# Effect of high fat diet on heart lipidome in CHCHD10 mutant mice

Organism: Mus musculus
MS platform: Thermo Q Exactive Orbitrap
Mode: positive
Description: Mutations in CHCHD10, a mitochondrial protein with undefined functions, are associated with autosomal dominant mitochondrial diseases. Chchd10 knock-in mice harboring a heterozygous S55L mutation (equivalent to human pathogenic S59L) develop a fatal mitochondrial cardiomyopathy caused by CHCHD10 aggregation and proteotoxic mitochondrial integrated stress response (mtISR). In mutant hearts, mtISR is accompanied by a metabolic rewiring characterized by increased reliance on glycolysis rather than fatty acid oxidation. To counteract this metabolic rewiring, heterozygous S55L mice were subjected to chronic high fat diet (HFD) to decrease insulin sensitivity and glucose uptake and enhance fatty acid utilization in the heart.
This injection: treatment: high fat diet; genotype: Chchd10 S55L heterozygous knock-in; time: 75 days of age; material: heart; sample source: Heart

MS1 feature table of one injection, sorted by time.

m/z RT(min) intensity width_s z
553.8851 1.97 3.8e5 3 -
426.0691 1.97 3.7e5 5 -
323.0370 1.97 3.7e5 5 -
253.9468 1.97 3.5e5 7 -
298.9925 1.97 3.4e5 12 -
376.9757 1.97 3.3e5 6 -
346.0469 1.97 3.3e5 8 -
428.9175 1.97 3.3e5 5 -
416.9173 1.97 3.3e5 6 -
555.9212 1.97 3.3e5 3 -
448.0514 1.97 3.3e5 6 -
501.0068 1.97 3.2e5 5 -
424.9655 1.97 3.1e5 8 -
316.0547 1.97 2.9e5 5 -
318.0017 1.97 2.8e5 6 -
464.0721 1.97 2.7e5 6 -
438.8362 1.97 2.5e5 5 -
400.9435 1.97 2.5e5 5 -
397.1438 1.97 2.4e5 7 -
386.9421 1.97 2.4e5 6 -
422.1388 1.99 2.5e6 7 1
364.9038 1.99 2.2e6 7 -
435.9887 1.99 2.0e6 6 1
262.1646 1.99 2.0e6 10 1
329.0254 1.99 2.0e6 7 1
344.9994 1.99 2.0e6 7 -
511.9007 1.99 1.6e6 6 -
398.0327 1.99 1.5e6 6 -
473.9447 1.99 1.2e6 5 -
451.9624 1.99 1.2e6 6 -
322.0545 1.99 1.2e6 8 -
454.0400 1.99 1.1e6 7 -
282.0483 1.99 1.1e6 10 1
539.0218 1.99 1.0e6 6 -
414.0064 1.99 1.0e6 6 -
457.9706 1.99 1.0e6 6 -
442.0432 1.99 9.5e5 6 -
464.0255 1.99 9.2e5 6 -
387.0098 1.99 8.9e5 13 -
420.0144 1.99 8.4e5 6 -
366.9010 1.99 8.3e5 6 -
310.9739 1.99 8.3e5 7 -
523.0479 1.99 8.3e5 6 -
658.8969 1.99 6.9e5 6 -
674.8700 1.99 6.2e5 5 -
438.0663 1.99 6.1e5 6 1
279.1911 1.99 6.0e5 8 -
295.0001 1.99 5.9e5 7 -
458.0169 1.99 5.9e5 7 -
620.9408 1.99 5.7e5 5 -
636.9153 1.99 5.7e5 3 -
527.8745 1.99 5.5e5 6 -
313.0514 1.99 5.5e5 8 -
404.0875 1.99 4.7e5 6 -
489.9185 1.99 4.6e5 6 -
642.9230 1.99 4.6e5 6 -
491.9959 1.99 4.5e5 6 -
476.0219 1.99 4.5e5 6 -
301.1017 1.99 4.4e5 7 -
561.0031 1.99 4.3e5 8 -
306.0806 1.99 4.1e5 7 -
525.2845 1.99 4.1e5 3 -
470.0142 1.99 4.1e5 6 -
266.0743 1.99 3.7e5 8 -
589.0395 1.99 3.7e5 3 -
389.1790 1.99 3.6e5 7 -
475.9415 1.99 3.6e5 5 -
501.9804 1.99 3.6e5 6 -
626.9952 1.99 3.5e5 5 -
326.9479 1.99 3.5e5 6 -
273.0181 1.99 3.2e5 5 -
598.9592 1.99 3.2e5 6 -
582.9851 1.99 3.2e5 6 -
576.9769 1.99 3.2e5 7 -
605.0138 1.99 3.2e5 5 -
288.9919 1.99 3.1e5 5 -
545.0298 1.99 3.1e5 5 -
507.9698 1.99 3.1e5 5 -
587.8301 1.99 3.0e5 5 -
453.9598 1.99 2.9e5 5 -
258.0640 1.99 2.8e5 7 -
305.9185 1.99 2.7e5 6 -
745.9549 1.99 2.5e5 6 -
346.9975 1.99 2.5e5 6 -
269.0876 2.01 5.0e6 9 1
559.1502 2.01 8.7e5 7 1
438.1130 2.01 7.8e5 8 1
251.0363 2.01 7.5e5 7 -
332.0960 2.01 7.5e5 8 -
284.0985 2.01 7.0e5 8 -
315.1423 2.01 4.8e5 7 -
300.2775 2.01 4.4e5 10 2
592.2096 2.01 3.9e5 6 -
415.1564 2.01 3.7e5 8 -
264.1428 2.01 3.3e5 8 -
250.1588 2.01 2.9e5 7 -
376.0506 2.01 2.7e5 5 -
420.0613 2.01 2.4e5 5 -
501.0660 2.01 2.4e5 7 -
400.1571 2.03 2.9e6 8 1
575.1242 2.03 2.6e6 9 1
276.1802 2.03 1.5e6 9 1
554.2543 2.03 1.4e6 7 1
537.1685 2.03 6.4e5 6 -
538.2807 2.03 6.4e5 9 -
641.3127 2.03 5.7e5 7 1
541.2615 2.03 5.1e5 7 1
608.3849 2.03 3.1e5 8 -
629.3141 2.03 2.6e5 6 -
310.1757 2.03 2.4e5 14 -
480.2773 2.05 2.4e6 9 1
268.1037 2.05 1.1e6 9 1
453.2091 2.05 9.1e5 8 1
497.2355 2.05 7.3e5 8 1
520.3323 2.05 6.6e5 8 -
516.2988 2.05 5.5e5 8 -
427.1079 2.05 5.1e5 8 -
564.3582 2.05 4.5e5 8 1
599.5479 2.05 3.5e5 12 1
585.2876 2.05 3.2e5 7 1
409.1828 2.07 1.2e6 7 1
443.0819 2.07 1.2e6 9 1
498.2879 2.07 9.7e5 9 1
432.2802 2.07 9.3e5 8 -
476.3061 2.07 8.8e5 7 1
302.1959 2.07 4.5e5 8 -
365.1568 2.09 1.3e6 7 1
388.2535 2.09 9.6e5 8 1
344.2274 2.09 8.4e5 7 -
321.1306 2.09 6.9e5 7 1
277.1044 2.09 3.7e5 7 -
300.2012 2.09 3.4e5 7 -
311.0394 2.09 3.0e5 6 -
371.2271 2.09 3.0e5 7 -
295.0659 2.09 2.4e5 6 -
260.1854 2.10 5.0e5 8 1
304.2115 2.12 3.8e6 8 1
298.0965 2.12 7.0e5 8 1
361.1388 2.14 7.6e5 8 1
317.0928 2.16 3.8e5 8 1
343.1294 2.16 3.2e5 8 1
359.1032 2.18 1.5e6 8 1
646.4001 2.18 2.5e5 8 1
602.3739 2.20 4.1e5 8 1
330.2271 2.20 2.5e5 8 1
558.3480 2.22 4.5e5 8 1
514.3219 2.22 4.3e5 7 1
533.3252 2.24 1.8e6 8 1
462.2667 2.24 1.0e6 8 1
310.2007 2.24 8.5e5 8 1
470.2956 2.24 3.3e5 7 1
288.2165 2.28 2.9e5 7 1
615.4031 2.28 2.9e5 8 1
542.3532 2.32 3.2e5 7 1
1048.1686 2.32 3.1e5 6 -
586.3794 2.32 3.1e5 7 1
1047.7674 2.32 2.6e5 5 -
332.2427 2.34 4.4e6 10 1
1047.9688 2.34 2.8e5 6 -
498.3266 2.34 2.6e5 7 1
315.1336 2.36 3.3e5 28 -
399.1443 2.46 4.6e5 64 -
358.2587 2.52 1.4e6 11 1
314.2324 2.55 3.3e5 13 1
282.1465 2.59 2.7e5 7 1
615.1799 2.61 2.5e5 12 1
316.2481 2.69 3.9e5 10 1
384.2742 2.77 2.8e6 10 1
360.2742 2.79 5.4e6 10 1
478.1973 2.79 1.0e6 16 1
516.1533 2.79 4.0e5 16 1
583.2547 3.20 2.1e6 11 1
416.2578 3.22 5.6e5 8 1
342.2636 3.22 3.9e5 10 -
368.2790 3.24 3.1e5 7 -
477.4151 3.26 5.7e5 12 -
414.2146 3.28 6.0e5 8 -
435.3322 3.28 3.2e5 7 -
449.3479 3.30 3.6e6 10 1
327.0076 3.30 9.3e5 7 -
768.5361 3.30 8.2e5 7 -
394.2686 3.30 7.8e5 8 1
329.0044 3.30 7.2e5 8 -
331.0016 3.30 3.3e5 6 -
751.5097 3.30 3.1e5 6 -
372.3187 3.32 7.4e5 158 -
505.4103 3.32 4.0e5 8 -
412.3050 3.38 3.5e6 11 1
426.3205 3.40 3.5e5 9 1
355.2626 3.40 3.5e5 10 1
460.2687 3.44 3.2e6 10 1
344.2791 3.44 1.6e6 9 1
502.3155 3.44 3.0e5 9 -
432.2375 3.46 2.0e6 10 1
453.1668 3.46 7.3e5 9 1
605.2364 3.50 4.6e5 11 1
583.7561 3.50 4.5e5 9 -
583.2545 3.53 5.6e6 11 1
343.2951 3.55 3.3e5 10 1
302.2145 3.61 2.8e5 9 1
